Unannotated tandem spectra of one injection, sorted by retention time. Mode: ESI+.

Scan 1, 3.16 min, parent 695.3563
301.141   8
329.243   100
351.310   66
367.283   18
580.538   12
597.407   6
602.355   54
638.427   10
673.534   54
695.361   26

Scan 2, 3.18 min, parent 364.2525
149.023   44
255.259   5
323.227   5
327.083   5
327.289   100
328.287   3
329.298   27
341.235   17
347.309   22
359.246   5

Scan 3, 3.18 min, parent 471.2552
149.023   10
279.160   2
301.140   4
327.290   7
329.295   3
341.238   3
391.286   10
413.267   100
471.257   92

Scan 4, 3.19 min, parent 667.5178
309.210   3
327.220   11
341.235   9
345.233   4
383.247   4
413.268   4
471.255   9
607.496   13
618.330   93
667.518   100

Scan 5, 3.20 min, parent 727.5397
327.221   4
341.237   2
383.249   3
443.268   11
607.497   4
618.330   2
667.518   59
719.562   100
727.541   8

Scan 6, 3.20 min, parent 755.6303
327.219   15
341.238   8
345.230   5
383.247   5
443.269   21
607.498   6
667.519   100
719.562   72
727.537   7
755.627   20

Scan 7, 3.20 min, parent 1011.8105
327.221   4
341.239   2
383.248   3
443.270   8
607.494   2
667.516   100
719.560   38
727.535   13
755.624   17
1011.807   80

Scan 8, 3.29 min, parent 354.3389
59.052   5
175.133   3
302.145   100
302.305   7
309.229   3
319.299   2
337.223   16
337.312   2
354.337   12

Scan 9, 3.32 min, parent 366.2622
88.113   84
284.295   16
298.306   6
298.321   3
301.142   100
366.261   6

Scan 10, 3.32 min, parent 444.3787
59.063   12
284.294   14
298.311   8
301.139   100
366.263   10

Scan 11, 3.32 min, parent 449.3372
59.064   100
284.297   5
298.311   3
301.142   41
366.258   4
444.370   6
449.337   32

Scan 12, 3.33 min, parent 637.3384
165.031   2
219.175   25
301.142   12
353.186   6
366.256   2
449.338   17
525.198   2
581.280   9
597.400   11
637.335   100

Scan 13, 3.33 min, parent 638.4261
165.033   23
219.175   52
301.144   35
353.188   65
393.088   17
449.338   68
525.220   21
581.276   100
597.399   34
638.430   21

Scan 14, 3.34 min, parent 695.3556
59.064   16
353.190   3
525.198   3
580.539   5
581.277   11
637.322   100
654.342   12
659.310   86
677.298   3

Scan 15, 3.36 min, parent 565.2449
223.052   19
271.206   6
279.094   5
279.114   12
335.179   7
337.212   38
337.268   11
453.118   12
509.184   29
565.245   100

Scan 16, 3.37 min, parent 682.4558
59.063   16
337.213   8
453.113   7
509.185   19
565.245   67
565.375   10
565.431   7
637.332   12
665.335   9
682.450   100

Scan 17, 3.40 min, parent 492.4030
102.128   24
301.136   3
363.168   2
371.316   8
413.267   100
419.234   2
429.243   13
475.295   4
478.390   35
492.401   7

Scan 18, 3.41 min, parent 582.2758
301.144   7
371.313   8
413.265   100
429.241   9
475.299   5
478.389   34
492.405   11
509.180   11
565.246   84
582.277   11

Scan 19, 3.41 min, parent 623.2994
59.063   28
413.265   71
478.392   25
509.188   24
565.251   100
569.369   16
569.396   23
586.385   13
586.423   19
623.297   63

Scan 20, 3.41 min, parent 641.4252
219.174   100
413.265   56
478.387   21
509.187   23
565.248   80
569.385   37
582.274   15
586.406   13
623.300   83
641.430   49

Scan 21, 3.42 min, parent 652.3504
88.114   14
219.174   100
301.138   11
413.266   29
478.392   19
565.250   38
569.397   12
623.293   40
641.431   35
652.350   29

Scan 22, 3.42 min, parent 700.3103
219.174   30
363.245   5
413.265   16
509.194   4
565.246   25
586.415   7
623.295   17
641.441   19
652.351   18
659.282   100

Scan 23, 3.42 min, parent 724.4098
88.114   12
219.173   12
413.266   7
565.245   11
565.269   4
623.301   14
641.437   8
652.346   13
659.287   100
677.297   7

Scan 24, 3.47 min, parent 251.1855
59.053   74
121.033   18
149.022   26
149.028   100
149.057   20

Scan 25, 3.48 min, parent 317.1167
59.054   4
128.953   24
149.024   64
149.059   12
205.123   10
251.129   4
251.184   19
274.982   16
292.989   33
317.113   100

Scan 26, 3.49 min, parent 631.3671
119.086   5
133.065   7
149.024   12
219.175   10
307.117   6
391.286   22
397.199   5
411.185   6
531.275   100
531.429   5

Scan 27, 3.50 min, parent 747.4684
149.024   24
167.032   8
205.084   6
279.159   35
391.282   100
531.270   28
562.251   5
618.312   8
686.523   6
747.467   10

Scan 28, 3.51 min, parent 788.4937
149.025   8
184.072   8
279.159   29
391.283   100
531.275   30
618.316   21
686.461   7
747.470   28
747.529   16
788.501   31

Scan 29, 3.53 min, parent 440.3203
149.023   9
279.094   8
279.159   5
301.142   36
337.221   9
365.339   5
366.132   4
366.267   26
383.293   7
383.332   100

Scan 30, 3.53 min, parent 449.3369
59.064   100
301.138   6
366.262   4
383.332   21
449.338   28

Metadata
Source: Mus musculus
Sex: male
Material: retinal tissue
Time: 1 year old
Method: QTOF positive mode
Title: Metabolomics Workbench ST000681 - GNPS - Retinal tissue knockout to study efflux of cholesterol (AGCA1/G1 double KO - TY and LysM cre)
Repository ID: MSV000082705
